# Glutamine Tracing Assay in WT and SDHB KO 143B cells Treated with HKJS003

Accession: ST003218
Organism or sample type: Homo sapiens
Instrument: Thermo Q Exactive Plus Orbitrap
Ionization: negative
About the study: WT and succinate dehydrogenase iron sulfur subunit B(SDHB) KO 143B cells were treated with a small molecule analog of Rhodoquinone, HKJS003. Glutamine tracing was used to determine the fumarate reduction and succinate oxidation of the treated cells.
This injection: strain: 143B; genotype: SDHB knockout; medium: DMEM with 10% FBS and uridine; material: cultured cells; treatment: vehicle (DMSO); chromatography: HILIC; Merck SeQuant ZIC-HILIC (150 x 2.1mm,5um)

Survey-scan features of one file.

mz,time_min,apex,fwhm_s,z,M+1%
289.088,2.32,2.1e5,10,1,19
395.257,2.32,1.9e5,10,1,25
873.672,2.32,5.1e4,19,-,-
351.034,2.33,9.4e4,7,1,20
187.006,2.35,3.3e5,9,-,-
307.113,2.35,3.3e5,8,1,17
283.258,2.35,1.1e5,6,-,-
298.275,2.35,9.3e4,10,-,-
528.295,2.35,9.3e4,8,1,23
237.089,2.35,5.8e4,7,-,-
526.352,2.35,5.8e4,12,1,32
188.035,2.37,1.2e5,7,-,-
381.204,2.37,5.1e4,23,1,29
242.176,2.37,1.6e5,7,1,18
116.024,2.39,8.4e4,9,-,-
134.071,2.39,8.2e4,9,-,-
158.046,2.39,6.8e4,6,-,-
164.082,2.39,6.7e4,7,-,-
191.057,2.39,6.4e4,7,-,-
196.062,2.39,5.7e4,6,-,-
138.030,2.39,5.7e4,9,-,-
448.307,2.39,5.7e4,6,-,-
203.093,2.39,5.6e4,6,-,-
146.054,2.39,5.6e4,6,-,-
156.056,2.39,5.6e4,7,-,-
135.019,2.39,5.5e4,6,-,-
216.089,2.42,9.1e4,7,-,-
183.067,2.42,6.8e4,7,-,-
214.073,2.42,6.7e4,6,-,-
89.013,2.42,6.1e4,6,-,-
135.030,2.42,5.3e4,6,-,-
341.281,2.42,5.2e4,7,-,-
159.030,2.42,4.9e4,6,-,-
207.012,2.44,2.7e5,9,-,-
243.171,2.44,5.5e4,7,-,-
255.114,2.47,2.6e5,6,1,17
101.060,2.49,4.1e5,182,-,-
182.045,2.49,1.6e5,7,-,-
107.049,2.49,6.1e4,26,-,-
85.065,2.49,5.6e4,7,-,-
169.086,2.49,5.1e4,42,-,-
213.963,2.52,2.4e5,10,-,-
289.120,2.52,1.1e5,6,-,-
117.019,2.52,8.9e4,23,-,-
262.579,2.52,7.5e4,6,2,41
145.086,2.52,5.7e4,17,-,-
309.102,2.52,1.0e5,4,1,17
378.242,2.52,5.0e4,5,-,-
203.105,2.54,1.9e5,6,-,-
180.033,2.54,1.1e5,20,-,-
149.060,2.54,6.1e4,16,-,-
128.071,2.54,5.5e4,19,-,-
412.319,2.54,4.9e4,4,-,-
513.155,2.56,6.5e4,12,1,24
94.992,2.56,5.6e4,25,-,-
172.991,2.59,6.0e4,10,-,-
143.915,2.59,5.6e4,20,-,-
155.071,2.59,5.5e4,60,-,-
144.045,2.59,5.1e4,10,-,-
241.084,2.59,5.0e4,15,-,-
162.066,2.61,3.0e5,22,-,-
144.056,2.61,2.7e5,20,-,-
76.003,2.61,2.6e5,7,-,-
146.071,2.61,2.4e5,22,-,-
173.082,2.61,2.2e5,23,-,-
160.051,2.61,1.9e5,10,-,-
173.046,2.61,1.8e5,23,-,-
161.046,2.61,1.8e5,10,-,-
216.089,2.61,1.7e5,19,-,-
210.078,2.61,1.5e5,22,-,-
158.046,2.61,1.4e5,13,-,-
161.082,2.61,1.4e5,13,-,-
135.055,2.61,1.3e5,20,-,-
117.019,2.61,1.3e5,7,-,-
138.030,2.61,1.2e5,16,-,-
212.094,2.61,1.1e5,22,-,-
200.094,2.61,1.1e5,20,-,-
237.089,2.61,1.1e5,11,1,9
115.014,2.61,1.1e5,7,-,-
203.093,2.61,1.1e5,25,-,-
191.093,2.61,9.7e4,22,-,-
174.067,2.61,9.7e4,19,-,-
158.071,2.61,9.3e4,20,-,-
156.056,2.61,8.8e4,20,-,-
200.057,2.61,8.8e4,10,-,-
160.062,2.61,8.6e4,13,-,-
178.061,2.61,8.4e4,19,-,-
239.105,2.61,8.1e4,16,-,-
199.073,2.61,7.8e4,10,-,-
196.010,2.61,7.5e4,12,-,-
230.105,2.61,7.5e4,10,-,-
201.089,2.61,7.1e4,7,-,-
142.040,2.61,7.0e4,10,-,-
213.078,2.61,6.8e4,26,-,-
179.057,2.61,6.5e4,22,-,-
177.041,2.61,6.3e4,15,-,-
242.105,2.61,6.1e4,15,-,-
185.046,2.61,5.7e4,9,-,-
193.073,2.61,5.7e4,13,-,-
172.051,2.61,5.6e4,7,-,-
215.093,2.61,5.4e4,20,-,-
117.045,2.61,5.3e4,9,-,-
226.073,2.61,5.2e4,16,-,-
148.062,2.61,5.1e4,37,-,-
149.035,2.61,5.1e4,22,-,-
218.068,2.61,4.9e4,7,-,-
357.062,2.61,4.9e4,13,-,-
228.089,2.62,9.2e4,20,-,-
255.100,2.62,6.5e4,7,-,-
223.074,2.62,5.9e4,6,-,-
147.067,2.64,3.7e5,19,-,-
175.062,2.64,3.6e5,19,-,-
108.019,2.64,3.3e5,7,-,-
198.078,2.64,3.1e5,19,-,-
93.008,2.64,2.9e5,15,-,-
172.062,2.64,2.7e5,13,-,-
149.046,2.64,2.5e5,20,-,-
177.077,2.64,2.5e5,20,-,-
189.078,2.64,2.3e5,42,-,-
146.035,2.64,2.2e5,19,-,-
187.062,2.64,2.1e5,10,-,-
202.073,2.64,2.1e5,10,-,-
108.056,2.64,2.0e5,19,-,-
213.089,2.64,1.9e5,19,-,-
119.024,2.64,1.7e5,9,-,-
94.003,2.64,1.7e5,6,-,-
116.024,2.64,1.7e5,10,-,-
150.030,2.64,1.6e5,19,-,-
184.062,2.64,1.5e5,19,-,-
133.040,2.64,1.5e5,12,-,-
190.073,2.64,1.5e5,19,-,-
225.089,2.64,1.4e5,11,-,-
201.078,2.64,1.4e5,10,-,-
135.030,2.64,1.3e5,19,-,-
214.073,2.64,1.3e5,10,-,-
120.019,2.64,1.3e5,10,-,-
174.078,2.64,1.3e5,9,-,-
183.067,2.64,1.2e5,34,-,-
135.067,2.64,1.1e5,20,-,-
211.073,2.64,1.1e5,9,-,-
159.030,2.64,1.0e5,10,-,-
196.062,2.64,1.0e5,19,-,-
169.051,2.64,1.0e5,9,-,-
162.078,2.64,1.0e5,20,-,-
155.036,2.64,1.0e5,10,-,-
188.057,2.64,9.8e4,20,-,-
104.024,2.64,9.7e4,6,-,-
204.089,2.64,9.2e4,22,-,-
89.013,2.64,9.1e4,13,-,-
134.006,2.64,9.1e4,16,-,-
147.030,2.64,9.0e4,10,-,-
135.019,2.64,8.7e4,10,-,-
205.073,2.64,8.6e4,19,-,-
158.035,2.64,8.4e4,10,-,-
151.062,2.64,8.1e4,12,-,-
176.046,2.64,7.1e4,10,-,-
176.057,2.64,7.1e4,6,-,-
137.046,2.64,7.0e4,7,-,-
162.030,2.64,6.9e4,25,-,-
203.057,2.64,6.8e4,19,-,-
116.034,2.64,6.6e4,29,-,-
243.100,2.64,6.4e4,18,-,-
176.082,2.64,6.2e4,23,-,-
199.062,2.64,6.0e4,12,-,-
97.003,2.64,5.8e4,9,-,-
229.084,2.64,5.4e4,7,-,-
251.105,2.64,4.9e4,16,-,-
227.105,2.64,4.9e4,9,-,-
93.045,2.64,4.9e4,6,-,-
115.029,2.64,4.8e4,9,-,-
244.062,2.69,6.8e4,25,-,-
76.987,2.71,5.9e4,6,-,-
849.604,2.71,5.0e4,18,-,-
72.008,2.71,5.0e4,18,-,-
104.024,2.76,5.7e4,12,-,-
371.060,2.76,2.2e5,13,1,22
255.222,2.81,5.0e4,19,-,-
164.046,2.83,2.3e5,26,-,-
131.070,2.83,7.0e4,127,-,-
142.040,2.83,5.1e4,29,-,-
76.003,2.86,1.7e5,4,-,-
117.020,2.86,1.0e5,12,-,-
153.030,2.86,5.9e4,45,-,-
151.039,2.88,5.1e4,93,-,-
220.065,2.93,1.4e5,31,-,-
188.986,2.93,6.2e4,7,-,-
130.094,2.95,5.1e4,20,-,-
211.073,2.98,5.9e4,20,-,-
325.168,2.98,4.9e4,55,-,-
552.298,3.03,6.3e4,137,-,-
188.092,3.05,1.8e5,34,-,-
209.045,3.05,1.3e5,28,-,-
137.037,3.08,6.3e4,18,-,-
178.050,3.10,3.9e5,26,-,-
191.057,3.12,1.6e5,39,-,-
192.049,3.12,7.0e4,28,-,-
158.081,3.12,6.1e4,53,-,-
192.061,3.15,1.2e5,28,-,-
172.040,3.15,1.0e5,22,-,-
142.050,3.15,8.1e4,39,-,-
135.011,3.22,3.3e5,16,-,-
236.096,3.25,1.4e5,148,1,14
144.045,3.25,6.3e4,12,-,-
76.987,3.25,5.8e4,6,-,-
148.043,3.25,5.7e4,28,-,-
79.956,3.25,5.0e4,7,-,-
241.083,3.27,1.8e5,17,1,9
133.065,3.27,5.7e4,107,-,-
72.008,3.27,5.4e4,72,-,-
173.118,3.27,5.2e4,54,-,-
355.045,3.29,1.6e5,12,1,20
136.051,3.32,3.7e5,34,-,-
121.040,3.32,3.5e5,28,-,-
98.060,3.32,8.3e4,20,-,-
200.057,3.32,6.5e4,7,-,-
168.049,3.32,5.7e4,118,-,-
211.073,3.32,5.4e4,10,-,-
352.041,3.32,5.3e4,14,-,-
136.014,3.32,5.2e4,6,-,-
176.020,3.34,2.4e5,15,2,19
375.031,3.34,9.1e4,13,-,-
165.077,3.39,2.7e5,20,-,-
113.060,3.39,6.0e4,105,-,-
255.247,3.42,5.0e4,16,-,-
137.082,3.42,4.9e4,15,-,-
146.027,3.44,5.5e4,20,-,-
227.053,3.46,9.1e4,19,-,-
238.108,3.49,1.2e5,58,1,14
126.055,3.49,5.0e4,98,-,-
117.019,3.51,8.8e4,9,-,-
177.041,3.51,6.4e4,32,-,-
76.987,3.51,5.5e4,6,-,-
205.073,3.51,5.2e4,19,-,-
376.134,3.52,2.3e5,45,-,-
104.024,3.54,5.5e4,7,-,-
153.030,3.54,5.2e4,26,-,-
117.055,3.56,1.6e5,35,-,-
377.138,3.56,6.0e4,26,-,-
75.007,3.59,4.0e5,73,-,-
136.051,3.59,3.6e5,29,-,-
456.106,3.59,7.6e4,34,1,28
117.019,3.59,6.9e4,7,-,-
199.062,3.59,6.5e4,6,-,-
200.057,3.59,6.2e4,19,-,-
147.030,3.59,6.0e4,23,-,-
172.070,3.59,5.3e4,9,-,-
203.057,3.59,5.1e4,16,-,-
134.048,3.61,7.6e4,66,-,-
139.075,3.61,7.4e4,19,-,-
218.103,3.66,2.1e5,28,-,-
211.073,3.66,4.9e4,16,-,-
93.045,3.68,5.0e4,29,-,-
248.998,3.71,6.5e4,13,-,-
206.046,3.73,4.9e4,74,-,-
122.966,3.78,6.2e4,115,-,-
107.037,3.83,9.0e4,36,-,-
162.030,3.83,6.0e4,7,-,-
193.073,3.83,6.0e4,20,-,-
135.038,3.83,5.0e4,7,-,-
122.024,3.85,1.7e5,25,-,-
138.055,3.85,5.9e4,25,-,-
146.965,3.88,4.1e5,41,-,-
150.055,3.88,3.5e5,15,-,-
191.082,3.88,2.3e5,22,-,-
332.676,3.88,4.9e4,10,-,-
345.126,3.88,5.2e4,10,1,17
76.003,3.90,1.6e5,9,-,-
166.050,3.90,1.1e5,20,-,-
76.987,3.90,7.8e4,12,-,-
115.014,3.90,7.3e4,13,-,-
99.044,3.90,5.4e4,104,-,-
117.019,3.90,5.0e4,9,-,-
204.066,3.95,7.6e4,15,-,-
135.944,3.95,5.2e4,106,-,-
178.902,3.98,6.7e4,138,-,-
93.008,4.05,2.7e5,7,-,-
76.003,4.05,2.2e5,10,-,-
252.088,4.05,1.6e5,19,1,13
117.019,4.05,1.4e5,6,-,-
174.078,4.05,1.1e5,10,-,-
89.013,4.05,1.1e5,9,-,-
107.037,4.05,9.8e4,7,-,-
159.030,4.05,8.5e4,9,-,-
176.082,4.05,8.2e4,7,-,-
162.030,4.05,7.7e4,13,-,-
104.024,4.05,7.4e4,32,-,-
151.062,4.05,7.4e4,7,-,-
160.062,4.05,7.4e4,47,-,-
241.084,4.05,6.9e4,4,-,-
182.046,4.05,6.9e4,7,-,-
199.073,4.05,6.5e4,20,-,-
148.062,4.05,6.3e4,6,-,-
229.084,4.05,6.3e4,5,-,-
185.046,4.05,6.2e4,15,-,-
172.070,4.05,5.8e4,17,-,-
205.073,4.05,5.8e4,13,-,-
215.093,4.05,5.7e4,16,-,-
227.105,4.05,5.7e4,4,-,-
92.032,4.05,5.4e4,20,-,-
203.057,4.05,5.1e4,20,-,-
115.029,4.05,5.0e4,7,-,-
131.043,4.05,4.8e4,6,-,-
179.034,4.07,7.4e4,16,-,-
228.932,4.07,6.9e4,56,-,-
192.033,4.10,4.0e5,20,-,-
172.994,4.10,5.9e4,9,-,-
87.007,4.12,3.7e5,7,-,-
151.012,4.12,1.0e5,10,-,-
162.022,4.15,1.4e5,18,-,-
76.969,4.19,4.0e5,204,-,-
204.913,4.19,4.8e4,35,-,-
162.959,4.22,1.2e5,88,-,-
136.040,4.22,5.3e4,51,-,-
289.102,4.24,9.3e4,20,1,24
137.037,4.24,4.9e4,20,-,-
199.133,4.27,6.5e4,159,-,-
154.946,4.27,5.1e4,64,-,-
236.060,4.29,9.6e4,19,-,-
174.078,4.29,9.0e4,19,-,-
147.030,4.29,7.3e4,15,-,-
176.046,4.29,6.4e4,17,-,-
136.051,4.32,3.9e5,32,-,-
201.088,4.32,6.6e4,20,-,-
151.062,4.32,4.9e4,16,-,-
221.104,4.34,1.2e5,17,-,-
139.014,4.34,5.1e4,13,-,-
132.011,4.39,2.3e5,16,-,-
277.018,4.39,1.8e5,10,1,15
115.014,4.39,7.2e4,13,-,-
100.998,4.39,7.0e4,13,-,-
155.035,4.39,6.6e4,22,-,-
169.051,4.39,6.1e4,20,-,-
187.097,4.39,5.5e4,133,-,-
184.960,4.39,5.3e4,16,-,-
110.975,4.41,1.6e5,19,-,-
213.149,4.41,6.1e4,140,-,-
99.044,4.41,5.8e4,29,-,-
219.175,4.41,5.1e4,111,-,-
141.066,4.41,5.1e4,57,-,-
97.003,4.41,4.9e4,12,-,-
218.000,4.44,6.0e4,9,-,-
218.112,4.46,1.8e5,13,-,-
185.111,4.46,6.2e4,121,-,-
516.264,4.46,5.8e4,22,-,-
115.029,4.46,4.9e4,12,-,-
144.029,4.48,1.2e5,17,-,-
530.280,4.49,1.5e5,20,1,32
444.204,4.49,6.4e4,17,-,-
318.029,4.51,2.5e5,23,-,-
244.100,4.51,1.4e5,14,-,-
400.055,4.51,9.9e4,23,1,18
241.089,4.51,6.9e4,20,-,-
133.065,4.51,5.5e4,28,-,-
446.204,4.51,4.9e4,17,1,46
303.081,4.51,3.3e5,23,1,11
544.296,4.51,1.4e5,22,-,-
219.100,4.53,1.6e5,23,-,-
82.953,4.53,1.3e5,7,-,-
321.081,4.53,1.0e5,24,-,-
82.960,4.53,5.8e4,9,-,-
278.041,4.53,5.4e4,26,-,-
168.066,4.56,1.4e5,19,-,-
445.200,4.56,2.4e5,16,-,-
229.134,4.56,1.1e5,27,-,-
558.311,4.56,7.6e4,20,-,-
489.164,4.56,5.6e4,19,1,24
76.987,4.58,8.1e4,6,-,-
100.998,4.58,7.8e4,6,-,-
429.191,4.58,5.3e4,25,1,21
228.127,4.60,1.8e5,26,1,16
162.030,4.60,1.0e5,27,-,-
481.179,4.60,8.9e4,18,-,-
392.069,4.60,7.7e4,26,-,-
131.070,4.60,6.5e4,12,-,-
154.061,4.60,5.6e4,10,-,-
262.067,4.61,1.9e5,26,-,-
220.107,4.63,3.7e5,19,-,-
204.088,4.63,1.8e5,23,-,-
107.037,4.63,1.7e5,10,-,-
239.105,4.63,1.5e5,8,-,-
164.082,4.63,1.4e5,17,-,-
230.105,4.63,1.3e5,5,-,-
115.029,4.63,1.2e5,6,-,-
193.072,4.63,1.1e5,13,-,-
264.100,4.63,9.9e4,3,-,-
143.035,4.63,9.2e4,9,-,-
149.035,4.63,9.1e4,9,-,-
132.039,4.63,9.0e4,13,-,-
215.094,4.63,8.4e4,4,-,-
218.068,4.63,8.2e4,9,-,-
207.088,4.63,7.9e4,16,-,-
190.062,4.63,7.7e4,7,-,-
172.051,4.63,7.4e4,9,-,-
187.081,4.63,7.0e4,6,-,-
108.044,4.63,6.9e4,80,-,-
187.073,4.63,6.6e4,6,-,-
189.041,4.63,6.4e4,13,-,-
126.019,4.63,6.4e4,16,-,-
222.078,4.63,6.2e4,6,-,-
135.038,4.63,5.8e4,10,-,-
